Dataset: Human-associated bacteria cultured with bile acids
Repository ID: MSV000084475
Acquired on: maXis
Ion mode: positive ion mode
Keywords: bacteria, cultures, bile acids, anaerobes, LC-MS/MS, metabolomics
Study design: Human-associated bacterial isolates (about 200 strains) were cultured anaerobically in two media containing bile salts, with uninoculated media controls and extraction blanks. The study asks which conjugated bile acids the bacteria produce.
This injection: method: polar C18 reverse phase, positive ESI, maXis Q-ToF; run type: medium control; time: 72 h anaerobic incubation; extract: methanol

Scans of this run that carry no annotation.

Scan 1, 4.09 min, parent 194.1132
{"ions": [[135.0435, 1000], [107.0487, 354], [136.0464, 140], [176.9774, 64], [81.0024, 62], [159.9883, 62], [98.0569, 58], [111.9688, 43], [116.0028, 39]]}

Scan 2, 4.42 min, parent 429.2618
{"ions": [[429.2590, 1000], [257.1349, 102], [303.0708, 96], [162.9195, 92], [257.1046, 92], [143.0833, 91], [173.1335, 85], [250.9209, 83], [147.1131, 81], [204.9390, 81], [239.1823, 81], [159.1062, 78], [219.1793, 74], [130.0879, 72], [265.0021, 68], [290.9204, 63], [310.0941, 63], [128.9570, 61], [412.3691, 61], [84.0816, 59], [211.1472, 57], [409.0534, 55], [270.9148, 54], [427.2131, 54], [299.8197, 46], [355.2017, 44], [369.1970, 37]]}

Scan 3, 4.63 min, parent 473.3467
{"ions": [[473.3415, 1000], [274.1043, 126], [429.2653, 106], [197.0311, 104], [310.9226, 104], [314.8281, 104], [384.9008, 104], [251.8241, 101], [106.0355, 97], [317.9656, 86], [435.2548, 86], [100.9474, 84], [164.9299, 81], [421.0895, 81], [300.8820, 79], [270.8975, 70], [180.8947, 68], [281.9611, 66], [385.0432, 64], [230.9562, 57], [218.9677, 55], [274.9478, 53], [317.1575, 48]]}

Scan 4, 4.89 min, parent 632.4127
{"ions": [[355.2632, 1000], [356.2665, 255], [465.2517, 238], [373.2747, 226], [431.2751, 217], [447.2409, 147], [374.2792, 80], [483.2632, 76], [432.2794, 74], [466.2513, 67], [448.2481, 60], [357.2678, 36], [337.2537, 35], [623.9117, 30], [429.2295, 28], [428.2639, 25], [410.7580, 22], [449.2883, 21], [437.2726, 21], [245.1576, 20], [623.4103, 20], [273.1866, 18], [484.2591, 17], [437.7800, 17], [419.2640, 16], [467.2522, 16], [338.2542, 15], [213.1569, 14]]}

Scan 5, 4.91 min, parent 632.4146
{"ions": [[355.2628, 1000], [431.2778, 405], [356.2650, 238], [465.2511, 237], [373.2757, 203], [447.2428, 152], [483.2634, 94], [432.2744, 80], [448.2437, 60], [337.2594, 50], [319.2362, 48], [419.7580, 43], [466.2561, 39], [357.2692, 38], [428.7657, 38], [374.2792, 37], [437.2672, 37], [429.2294, 27], [255.2171, 26], [376.2820, 25], [245.1493, 25], [433.2807, 24], [484.2580, 23], [465.6547, 23], [338.2576, 21], [410.2583, 21], [226.1264, 19], [419.2690, 18]]}

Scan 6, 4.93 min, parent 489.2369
{"ions": [[465.2534, 1000], [447.2403, 747], [431.2772, 651], [453.2559, 502], [80.9478, 374], [483.2797, 181], [429.2262, 174], [355.2679, 154], [145.1012, 142], [448.2448, 121], [213.1596, 120], [483.2523, 118], [454.2728, 115], [484.2658, 115], [432.2843, 113], [489.2380, 113], [433.2290, 111], [129.1096, 106], [455.3086, 92], [179.0394, 87], [159.1181, 84], [186.1002, 82], [466.2566, 82], [199.1568, 79], [323.1247, 77], [157.0975, 75], [82.9460, 73], [387.0497, 73]]}

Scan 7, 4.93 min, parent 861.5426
{"ions": [[453.2599, 1000], [454.2623, 315], [857.5349, 161], [753.4741, 116], [432.2824, 103], [465.2530, 103], [431.2811, 93], [355.2604, 87], [589.2194, 86], [121.0885, 78], [483.2569, 76], [426.1324, 72], [254.1588, 70], [217.1292, 69], [455.2820, 67], [472.2779, 65], [408.2256, 64], [473.2828, 64], [186.1285, 63], [263.1715, 63], [773.7466, 63], [794.1636, 63], [657.2245, 61], [230.1560, 57], [310.1392, 56], [471.2333, 56], [471.2834, 56], [452.0143, 55]]}

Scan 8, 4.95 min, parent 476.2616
{"ions": [[355.2638, 1000], [465.2535, 443], [447.2405, 407], [466.2683, 280], [465.7326, 152], [432.2741, 128], [411.2273, 126], [410.2473, 120], [429.2375, 120], [448.2504, 120], [453.2632, 119], [464.2427, 98], [431.1595, 96], [262.1900, 89], [356.2667, 89], [465.2238, 85], [396.2384, 81], [469.7373, 81], [410.7614, 80], [300.9148, 78], [159.0783, 76], [427.1618, 72], [379.2339, 70], [433.2486, 70], [329.1534, 69], [431.2772, 69], [468.2620, 65], [164.9197, 63]]}

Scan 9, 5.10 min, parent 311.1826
{"ions": [[209.1175, 1000], [153.0541, 159], [237.1143, 143], [230.0975, 109], [252.9004, 101], [154.0611, 97], [91.0547, 93], [294.8947, 93], [181.1226, 91], [213.0378, 89], [211.0379, 85], [265.2384, 79], [139.0426, 78], [278.9332, 78], [125.0583, 76], [140.0690, 76], [146.0227, 74], [178.9400, 74], [168.0095, 70], [148.1251, 64], [191.1033, 60], [97.0595, 56], [163.1114, 54], [174.8953, 47], [184.9933, 47], [163.0877, 41]]}

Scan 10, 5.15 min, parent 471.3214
{"ions": [[471.3281, 1000], [289.1603, 137], [356.8840, 126], [132.9870, 111], [265.0925, 111], [191.9121, 100], [399.2892, 98], [203.0648, 96], [99.9837, 94], [236.9535, 94], [90.9760, 91], [131.0008, 91], [158.9956, 91], [292.0087, 91], [181.0529, 81], [431.2789, 81], [84.0797, 78], [358.2278, 78], [468.2665, 78], [86.0955, 76], [271.0836, 74], [244.9260, 72], [354.0731, 72], [362.0005, 72], [451.1224, 72], [395.2016, 70], [388.2175, 65], [160.9186, 63]]}

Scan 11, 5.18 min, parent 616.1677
{"ions": [[540.0007, 1000], [477.9813, 659], [616.1761, 586], [415.9875, 486], [393.9684, 442], [475.9919, 442], [558.1723, 418], [331.9530, 409], [557.1650, 385], [558.0120, 341], [215.0003, 312], [267.9371, 312], [191.9673, 269], [151.0041, 264], [90.9971, 245], [455.9878, 245], [86.0992, 240], [106.9939, 236], [427.9519, 236], [537.1650, 236], [398.9066, 231], [613.3025, 221], [352.9636, 216], [270.1015, 212], [245.9248, 202], [308.9000, 202], [329.8508, 197], [554.3439, 197]]}

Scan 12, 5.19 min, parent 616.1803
{"ions": [[616.1793, 1000], [455.9882, 468], [393.9685, 461], [558.0182, 409], [392.8757, 403], [102.0533, 331], [363.0743, 331], [207.1124, 318], [231.1757, 318], [259.1234, 318], [372.1295, 312], [539.9684, 299], [511.1348, 279], [555.1486, 273], [216.9212, 260], [84.0463, 253], [287.9499, 253], [558.1720, 253], [157.0965, 247], [457.9766, 247], [128.9536, 240], [413.9897, 240], [272.9151, 234], [299.1360, 234], [489.0452, 234], [581.1882, 227], [311.9386, 221], [330.2126, 221]]}

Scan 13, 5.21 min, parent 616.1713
{"ions": [[557.1637, 1000], [413.9726, 503], [500.9742, 322], [135.0018, 290], [540.0298, 290], [192.0777, 262], [558.1645, 251], [331.9642, 246], [477.9894, 246], [228.8959, 241], [240.8508, 241], [351.9570, 241], [229.0194, 230], [349.9744, 230], [99.9863, 219], [558.0178, 213], [364.8788, 208], [274.9257, 202], [614.1904, 202], [86.0965, 197], [250.9729, 197], [266.1304, 197], [524.7842, 197], [268.9506, 186], [440.0161, 186], [612.2717, 186], [231.1742, 180], [266.9299, 169]]}

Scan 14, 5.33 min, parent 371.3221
{"ions": [[268.2663, 1000], [355.2570, 174], [213.1682, 162], [269.2620, 120], [191.1120, 117], [217.1102, 115], [298.8908, 115], [352.8712, 115], [120.0771, 108], [239.1813, 108], [351.1092, 108], [177.1137, 106], [178.8906, 103], [216.1844, 103], [211.2075, 99], [245.2432, 99], [227.1744, 96], [156.9997, 94], [256.8911, 94], [135.1133, 92], [187.1427, 89], [226.1649, 87], [269.1824, 87], [281.0779, 87], [120.9688, 85], [270.1133, 85], [137.1076, 82], [271.9348, 82]]}

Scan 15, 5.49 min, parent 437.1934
{"ions": [[437.1895, 1000], [80.9482, 110], [198.1341, 110], [82.9495, 102], [164.9315, 90], [120.0791, 83], [121.1005, 83], [174.9522, 81], [184.8876, 79], [163.0353, 73], [128.9539, 69], [427.0353, 67], [264.8843, 60], [232.8218, 58], [404.1263, 56]]}

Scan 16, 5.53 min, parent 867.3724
{"ions": [[453.1671, 1000], [454.1682, 348], [455.1638, 138], [437.1989, 42], [438.2007, 26], [439.1963, 26], [578.7058, 25], [262.9247, 21], [764.8977, 21], [851.5743, 20], [200.9441, 20], [414.8671, 19], [665.4778, 19], [703.3313, 19], [398.8746, 18], [453.3391, 17], [161.0355, 16], [647.9074, 16], [393.7093, 16], [719.0251, 16], [399.8214, 15], [90.9778, 15], [342.8787, 15], [766.7009, 15], [328.1679, 15], [235.1075, 14], [443.0175, 14], [492.8371, 14]]}

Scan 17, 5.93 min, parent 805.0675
{"ions": [[415.2819, 1000], [416.2856, 224], [433.2924, 164], [434.2967, 36], [417.2887, 25], [357.2780, 20], [608.4197, 17], [608.9221, 13]]}

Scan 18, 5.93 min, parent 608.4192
{"ions": [[357.2784, 1000], [358.2818, 332], [449.2600, 299], [431.2484, 195], [467.2713, 142], [468.2766, 71], [195.1387, 53], [403.2707, 49], [450.2632, 49], [412.2708, 45], [359.2892, 44], [275.2025, 44], [149.1352, 38], [413.2406, 38], [432.2518, 35], [340.2747, 32], [608.4118, 31], [451.2721, 30], [261.1886, 26], [395.7729, 23], [394.2661, 23], [421.7816, 23], [421.2697, 22], [599.4103, 22], [339.2704, 21], [412.7825, 21], [289.2174, 19], [394.7609, 18]]}

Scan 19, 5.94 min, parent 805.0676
{"ions": [[415.2820, 1000], [416.2853, 223], [433.2923, 160], [434.2959, 39], [417.2890, 22], [357.2781, 19], [608.4203, 14], [608.9210, 11]]}

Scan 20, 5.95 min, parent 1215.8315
{"ions": [[823.5398, 1000], [824.5411, 508], [829.5587, 255], [825.5482, 144], [437.2648, 144], [431.2548, 83], [830.5604, 76], [826.5443, 27], [827.5341, 24], [449.2519, 21], [432.2520, 17], [438.2690, 14]]}

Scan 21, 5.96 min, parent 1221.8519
{"ions": [[829.5558, 1000], [437.2641, 797], [830.5615, 599], [438.2675, 181], [831.5616, 166], [824.5432, 129], [825.5449, 102], [823.5428, 61], [832.5714, 54], [827.5354, 41], [435.2495, 32], [826.5528, 32], [439.2700, 31], [455.2748, 21], [828.5356, 21], [757.5189, 17], [416.2811, 14], [456.2769, 13], [758.5004, 12], [440.2742, 12], [829.7141, 11], [357.2856, 11], [437.1896, 11], [791.5208, 10]]}

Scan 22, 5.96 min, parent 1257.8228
{"ions": [[473.2405, 1000], [475.2381, 340], [474.2442, 292], [865.5351, 103], [476.2383, 57], [866.5387, 48], [829.5568, 46], [867.5358, 29], [868.5402, 25], [437.2595, 18], [831.5537, 12], [830.5707, 12], [471.2250, 11]]}

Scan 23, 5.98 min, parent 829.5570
{"ions": [[437.2654, 1000], [437.1968, 404], [438.2669, 356], [184.0737, 172], [438.1959, 123], [415.2829, 109], [829.5512, 107], [455.2722, 75], [439.2673, 57], [358.2963, 38], [759.5213, 37], [757.4991, 33], [185.0788, 30], [520.5488, 30], [451.2663, 28], [712.9856, 28], [635.8749, 27], [437.0154, 27], [775.3749, 25], [433.2174, 24], [611.2248, 24], [436.2435, 22], [710.9604, 22], [381.1888, 21], [430.2220, 20], [433.2885, 20], [308.1600, 18], [349.1895, 18]]}

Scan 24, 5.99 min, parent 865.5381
{"ions": [[473.2418, 1000], [437.2590, 289], [80.9477, 245], [475.2396, 230], [474.2420, 196], [476.2456, 170], [415.2859, 80], [495.2251, 61], [292.3045, 51], [357.2817, 44], [449.2491, 43], [438.2643, 40], [475.8770, 37], [532.2714, 36], [330.9393, 35], [679.2059, 35], [215.1895, 35], [363.1821, 35], [640.3406, 35], [557.1143, 33], [778.9954, 33], [788.2712, 33], [830.5577, 33], [471.2299, 32], [377.1288, 31], [635.4003, 31], [475.1892, 29], [807.5895, 29]]}

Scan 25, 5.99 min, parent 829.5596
{"ions": [[437.2629, 1000], [184.0727, 297], [438.2693, 291], [437.1915, 174], [415.2778, 86], [455.2820, 79], [829.5674, 53], [439.2748, 42], [642.5874, 39], [149.0681, 33], [438.1925, 32], [478.2794, 30], [760.4534, 30], [433.2259, 28], [469.2636, 27], [140.0772, 26], [825.5474, 26], [433.2789, 24], [287.1366, 23], [439.1968, 23], [635.3573, 22], [124.9983, 22], [431.2741, 22], [657.2155, 21], [189.1231, 20], [286.0728, 20], [491.2411, 20], [824.5362, 20]]}

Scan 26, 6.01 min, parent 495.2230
{"ions": [[437.2613, 1000], [438.2683, 430], [413.2374, 127], [449.2542, 123], [151.1234, 108], [358.2856, 91], [369.1604, 85], [365.6721, 82], [448.2466, 77], [357.2817, 75], [95.0866, 72], [215.1829, 69], [323.1523, 69], [467.2963, 67], [221.1518, 60], [415.2810, 60], [493.2126, 60], [128.9569, 54], [468.2708, 54], [450.2612, 51], [358.1708, 47], [439.2152, 47], [158.9640, 46], [431.2133, 46], [492.3132, 42], [432.2649, 41], [206.0150, 39], [314.2679, 36]]}

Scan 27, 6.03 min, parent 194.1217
{"ions": [[135.0439, 1000], [107.0484, 858], [136.0466, 142], [83.0567, 80], [141.1385, 79], [134.9419, 77], [102.9517, 68], [179.0804, 62], [192.1316, 60], [84.9604, 58], [108.0555, 58], [134.0695, 51]]}

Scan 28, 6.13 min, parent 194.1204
{"ions": [[107.0502, 1000], [135.0437, 998], [194.1185, 372], [98.0548, 135], [181.9669, 114], [79.0496, 103], [119.0650, 83], [124.1097, 83], [145.1043, 78], [136.0457, 56]]}

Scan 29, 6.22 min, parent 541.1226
{"ions": [[541.1204, 1000], [149.0445, 175], [158.9627, 169], [291.1057, 148], [104.1049, 123], [159.0392, 105], [503.2839, 103], [302.3053, 95], [208.8889, 89], [397.0186, 86], [475.1751, 84], [217.0782, 82], [313.2401, 80], [320.0694, 80], [300.0702, 78], [261.8990, 74], [306.8698, 74], [320.8661, 74], [414.2331, 74], [180.8974, 72], [416.2099, 68], [78.9803, 64], [539.1279, 64], [539.3291, 62], [217.2475, 58], [222.0871, 58], [404.1230, 58], [156.9836, 53]]}

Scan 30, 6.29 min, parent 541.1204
{"ions": [[541.1240, 1000], [200.9521, 185], [90.9801, 124], [128.9535, 111], [146.0400, 93], [268.8934, 88], [134.9999, 70], [362.8455, 62], [358.1523, 60], [427.2836, 60], [202.9304, 59], [221.0861, 59], [281.0513, 56], [252.8827, 53], [168.0579, 52], [205.0859, 50], [480.2707, 50], [216.0423, 46], [82.9454, 45], [268.9345, 42], [190.9232, 40], [227.9546, 40], [292.8787, 39], [346.9658, 37], [497.2003, 36], [519.0062, 36], [290.9624, 33], [538.2999, 32]]}

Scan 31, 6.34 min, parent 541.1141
{"ions": [[200.9530, 1000], [485.2662, 703], [207.9503, 316], [339.2875, 310], [283.2679, 303], [132.9662, 284], [299.0643, 284], [203.0970, 277], [348.8949, 277], [346.9723, 258], [427.1031, 258], [497.1940, 252], [272.0673, 239], [146.9878, 232], [173.0203, 219], [210.0513, 219], [270.9730, 213], [323.8762, 213], [347.9785, 206], [539.0283, 206], [128.9534, 194], [279.0115, 194], [318.8907, 181], [341.3224, 181], [294.8355, 174], [256.1881, 168], [281.2090, 168], [504.8200, 168]]}

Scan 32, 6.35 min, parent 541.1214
{"ions": [[541.1230, 1000], [485.2528, 157], [200.9477, 99], [250.8787, 72], [299.0669, 64], [334.1994, 64], [189.1179, 62], [282.0581, 57], [302.0640, 57], [125.0654, 55], [419.0357, 55], [300.0544, 51], [225.0429, 50], [422.3992, 50], [134.9998, 49], [340.3260, 48], [224.0667, 44], [347.9603, 44], [362.0247, 42], [339.2834, 41], [283.2582, 40], [158.9623, 39], [302.1700, 39], [362.8469, 39], [270.9932, 37], [539.3322, 36], [301.0638, 32], [300.0893, 30]]}

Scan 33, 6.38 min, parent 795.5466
{"ions": [[795.5488, 1000], [184.0803, 266], [158.9608, 107], [242.8438, 95], [264.9254, 95], [454.0444, 95], [216.9264, 93], [80.9485, 85], [738.5590, 85], [270.0060, 80], [716.9597, 80], [90.9790, 78], [442.9063, 78], [252.8746, 76], [384.2653, 76], [492.2372, 76], [791.6862, 76], [401.0452, 74], [757.0281, 74], [553.4153, 72], [453.1869, 68], [580.9848, 68], [226.9492, 66], [685.4533, 64], [464.9014, 62], [388.8535, 60], [396.8768, 60], [422.8175, 60]]}

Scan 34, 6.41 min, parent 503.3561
{"ions": [[503.3554, 1000], [184.8888, 153], [296.8952, 88], [128.9536, 79], [437.2622, 69], [283.2671, 67], [438.2611, 65], [331.2901, 62], [302.1042, 58], [214.1561, 51], [224.9666, 50], [82.9442, 49], [230.9649, 49], [263.0837, 49], [238.9334, 47], [437.2000, 46], [232.9178, 44], [321.2492, 42], [169.0807, 36]]}

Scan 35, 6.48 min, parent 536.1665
{"ions": [[299.0594, 1000], [281.0508, 487], [149.0435, 311], [344.9787, 289], [359.0252, 285], [300.0604, 231], [128.9522, 215], [301.0548, 214], [345.9778, 197], [415.0332, 193], [200.9507, 186], [167.0579, 150], [184.0725, 147], [225.0427, 138], [341.0154, 133], [342.0207, 126], [150.0411, 108], [302.0566, 108], [504.3447, 108], [401.0455, 101], [357.0754, 94], [177.0872, 89], [326.9287, 87], [417.0281, 87], [221.0804, 84], [223.0895, 82], [147.0633, 80], [75.0430, 79]]}

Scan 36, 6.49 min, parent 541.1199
{"ions": [[541.1238, 1000], [200.9509, 133], [301.0615, 56], [283.0486, 47], [184.8885, 39], [336.9314, 38], [299.0613, 36], [252.8767, 35], [344.8233, 32], [417.0315, 32], [75.0413, 29], [171.0900, 29], [227.0522, 29], [397.3770, 28], [538.2690, 28], [149.0623, 27], [300.0707, 25], [190.9386, 24], [215.1204, 23], [241.0877, 23], [282.2820, 23], [284.0403, 22], [158.9634, 21], [209.0096, 21], [225.0652, 21], [328.9439, 21], [371.1679, 20], [128.9529, 20]]}

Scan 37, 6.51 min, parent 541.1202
{"ions": [[541.1224, 1000], [200.9491, 172], [301.0600, 63], [328.9611, 61], [299.0590, 47], [303.0655, 43], [90.9783, 38], [174.9594, 35], [285.3343, 35], [418.0316, 34], [132.9851, 31], [168.0438, 28], [159.0066, 26], [195.0633, 25], [264.2741, 25], [261.1528, 25], [268.2639, 25], [285.0229, 24], [347.9722, 24], [300.0633, 24], [283.0446, 23], [147.0639, 23], [202.9557, 23], [311.2911, 22], [340.9790, 22], [224.0933, 21], [264.1775, 20], [268.9395, 20]]}

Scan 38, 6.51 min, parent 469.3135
{"ions": [[469.3150, 1000], [269.0511, 139], [397.2638, 132], [183.0349, 129], [175.0740, 127], [311.2979, 119], [226.9519, 104], [343.1819, 99], [128.9527, 95], [90.9753, 90], [260.8804, 90], [200.9483, 85], [295.1623, 85], [316.2033, 80], [193.0843, 62], [308.2578, 52]]}

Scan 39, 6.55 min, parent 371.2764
{"ions": [[371.2764, 1000], [184.8869, 125], [226.1435, 103], [281.1915, 98], [227.0527, 94], [251.9734, 92], [105.0763, 88], [369.3052, 85], [273.1830, 81], [105.0366, 79], [368.4189, 79], [328.1614, 77], [369.4315, 74], [218.1339, 72], [241.0166, 72], [254.2013, 70], [355.2648, 70], [119.0809, 66], [217.1526, 61], [283.1375, 61], [352.2853, 59], [301.2043, 57], [264.0834, 55]]}

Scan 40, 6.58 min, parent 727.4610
{"ions": [[727.4630, 1000], [320.8663, 166], [388.8518, 122], [252.8792, 111], [439.1852, 83], [158.9706, 81], [317.1147, 80], [685.1448, 69], [217.0452, 67], [173.1218, 64], [509.6971, 61], [211.0928, 59], [483.2266, 56], [656.7758, 55], [473.9101, 52], [320.9865, 50], [185.8853, 48], [471.3498, 48], [668.4778, 47], [324.1592, 44], [446.8088, 44], [416.8138, 41], [724.7683, 36], [262.9488, 31]]}

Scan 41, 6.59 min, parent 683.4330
{"ions": [[683.4327, 1000], [359.0263, 111], [346.7828, 67], [345.2024, 66], [356.0914, 66], [341.0266, 65], [144.9357, 59], [408.7599, 56], [620.8838, 53], [478.0274, 52], [657.1897, 52], [285.0053, 50], [316.8824, 50], [580.1414, 50], [240.2480, 48], [537.1420, 47], [681.1920, 47], [461.2097, 46], [184.8944, 45], [224.0647, 45], [360.0187, 45], [284.8229, 42], [287.9050, 41], [344.8838, 41], [535.1542, 41], [549.2419, 41], [601.9858, 41], [238.9263, 39]]}

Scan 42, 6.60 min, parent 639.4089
{"ions": [[639.4077, 1000], [226.9516, 87], [184.8932, 81], [637.3995, 67], [253.2683, 65], [378.9265, 52], [173.1490, 48], [200.9624, 42], [235.1300, 42], [170.0867, 40], [368.8847, 40], [435.2115, 38], [436.1153, 38], [283.1149, 37], [544.2768, 37], [578.2306, 37], [228.8743, 35], [232.9036, 35], [402.8177, 35], [123.0387, 33], [128.9547, 33], [298.1222, 33], [410.1136, 32], [536.2668, 32], [577.0111, 32], [637.1143, 32], [637.6201, 31], [262.8479, 30]]}

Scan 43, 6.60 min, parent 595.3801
{"ions": [[595.3798, 1000], [184.8887, 102], [252.8766, 70], [343.2218, 57], [200.9523, 56], [172.9616, 55], [377.3084, 54], [414.7807, 53], [320.8668, 50], [195.9118, 49], [128.9560, 46], [158.9606, 44], [558.3623, 42], [101.0642, 40], [592.5595, 39], [251.1661, 38], [352.8881, 38], [460.2675, 37], [311.2918, 35], [506.3015, 35], [509.2919, 34], [410.8509, 33], [410.1054, 32], [186.8952, 31], [278.8389, 31], [593.4089, 30], [253.8762, 28], [439.2595, 28]]}

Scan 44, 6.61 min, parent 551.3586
{"ions": [[551.3508, 1000], [418.2951, 95], [409.2104, 89], [277.1540, 73], [78.0225, 70], [438.2723, 59], [279.2849, 58], [150.9743, 57], [345.2365, 54], [216.9178, 51], [498.0260, 51], [352.7940, 47], [158.9650, 46], [404.1953, 46], [468.9876, 46], [140.0694, 45], [186.0830, 45], [200.1014, 45], [304.1692, 45], [348.2448, 35], [486.1112, 35], [437.2753, 34], [326.9141, 31], [548.3799, 30]]}

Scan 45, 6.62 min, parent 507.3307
{"ions": [[507.3271, 1000], [271.9618, 142], [189.0599, 121], [123.0441, 112], [347.7822, 100], [265.9807, 87], [242.8511, 84], [312.7997, 80], [229.1255, 75], [283.2626, 75], [261.0065, 73], [140.9649, 66], [233.0845, 59], [243.1151, 59], [83.0574, 53]]}

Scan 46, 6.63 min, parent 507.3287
{"ions": [[507.3267, 1000], [184.8920, 161], [261.1461, 112], [200.8703, 96], [189.0170, 94], [86.0605, 84], [87.1002, 84], [266.1746, 82], [112.0493, 74], [322.8806, 70], [330.8144, 65], [415.2390, 65], [177.0326, 60], [265.0792, 60], [411.0931, 60], [437.1966, 58], [463.2651, 58], [337.8691, 53], [440.9302, 51], [421.2239, 50], [505.1353, 36]]}

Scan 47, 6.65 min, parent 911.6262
{"ions": [[911.6313, 1000], [780.5869, 425], [839.6572, 336], [781.5858, 318], [226.9464, 211], [200.9510, 195], [446.9056, 167], [657.5959, 151], [853.6802, 143], [794.4802, 123], [204.0845, 121], [630.6208, 115], [476.1225, 111], [305.9886, 101], [614.6417, 97], [781.5220, 97], [707.0059, 87], [854.7224, 87], [265.2746, 85], [907.6050, 85], [303.9776, 83], [576.2465, 83], [619.1482, 83], [323.2422, 81], [909.4462, 81], [264.2684, 78], [841.6605, 78], [795.5784, 76]]}

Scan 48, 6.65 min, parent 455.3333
{"ions": [[455.3334, 1000], [184.8878, 179], [83.0559, 45], [215.9353, 42], [141.9602, 38], [222.9224, 37], [166.9114, 37], [129.1023, 30], [227.2186, 30], [441.3205, 28], [299.2615, 27], [90.9771, 25], [123.0385, 25], [268.8885, 25], [383.2757, 25], [439.2162, 25], [241.0146, 25], [382.3400, 25], [245.1926, 24], [329.1959, 23], [200.9442, 18], [449.4094, 18]]}

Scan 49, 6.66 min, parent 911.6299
{"ions": [[911.6379, 1000], [840.6811, 167], [146.9816, 160], [226.9501, 154], [781.6013, 132], [839.6602, 109], [656.6174, 106], [780.5887, 104], [794.5927, 94], [670.6087, 81], [842.6803, 77], [200.9462, 74], [352.8985, 71], [184.0592, 69], [315.1767, 69], [445.9654, 69], [707.0677, 68], [608.8059, 66], [218.9217, 65], [227.9577, 65], [503.2113, 65], [908.6556, 65], [456.8361, 61], [502.8276, 61], [582.8792, 61], [305.9678, 58], [422.8880, 58], [684.2389, 58]]}

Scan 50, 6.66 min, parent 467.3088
{"ions": [[467.3055, 1000], [329.2157, 151], [465.3062, 143], [254.1163, 117], [387.3245, 117], [96.0904, 112], [191.0086, 109], [225.0709, 102], [430.2752, 102], [177.0452, 99], [243.1141, 95], [205.0134, 83], [449.1989, 83], [465.8004, 83], [134.9937, 73], [262.9322, 70], [350.3025, 63], [464.3122, 61]]}

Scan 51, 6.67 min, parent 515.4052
{"ions": [[83.0609, 1000], [84.0625, 100], [128.9537, 82], [256.2552, 40], [299.0568, 40], [281.0544, 36], [332.8586, 32], [455.3443, 32], [258.2610, 30], [512.8294, 26], [117.0688, 24], [124.0404, 22], [456.3276, 21], [225.0410, 20], [417.2957, 20], [512.4239, 15], [513.4210, 14], [285.0038, 14]]}
